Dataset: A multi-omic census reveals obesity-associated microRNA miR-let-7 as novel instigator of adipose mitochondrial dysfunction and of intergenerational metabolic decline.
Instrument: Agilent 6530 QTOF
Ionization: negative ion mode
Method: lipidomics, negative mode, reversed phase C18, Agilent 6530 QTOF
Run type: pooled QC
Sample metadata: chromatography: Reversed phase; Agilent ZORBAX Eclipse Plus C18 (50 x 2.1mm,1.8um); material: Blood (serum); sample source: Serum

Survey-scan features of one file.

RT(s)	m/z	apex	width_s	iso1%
647	233.0287	7.6e2	15	-
647	1035.2491	6.7e2	16	-
647	769.0058	6.0e2	16	-
647	792.8623	5.3e2	36	-
647	481.1646	5.2e2	6	-
647	643.2164	5.2e2	16	-
647	547.0085	5.1e2	8	-
647	928.8384	5.1e2	8	-
647	220.9962	1.4e3	4	-
647	505.0039	9.1e2	9	-
647	757.0232	7.0e2	51	-
647	1079.9861	5.4e2	20	-
647	302.9995	8.2e2	12	-
647	474.4019	4.5e2	8	-
647	702.0296	4.3e2	31	-
647	254.2192	4.2e2	4	-
648	441.0008	1.1e3	20	-
648	253.0325	9.6e2	22	-
648	353.2057	9.0e2	24	-
648	478.9931	8.2e2	8	-
648	219.0038	7.6e2	9	-
648	792.0254	7.4e2	46	-
648	307.0318	6.5e2	9	-
648	161.0471	5.0e2	8	-
648	480.9845	4.2e2	11	-
648	932.9905	4.0e2	9	-
648	377.0882	3.9e2	4	-
649	649.0105	1.2e3	68	-
649	366.9962	1.1e3	10	-
649	448.9986	1.0e3	7	-
649	751.0077	1.0e3	112	-
649	376.0986	8.8e2	6	-
649	465.0131	7.5e2	20	-
649	423.1374	7.1e2	20	-
649	531.4732	6.8e2	9	-
649	961.0389	6.4e2	7	-
649	403.1203	6.4e2	10	-
649	385.0004	5.9e2	8	-
649	430.9681	5.7e2	13	-
649	554.0127	5.4e2	9	-
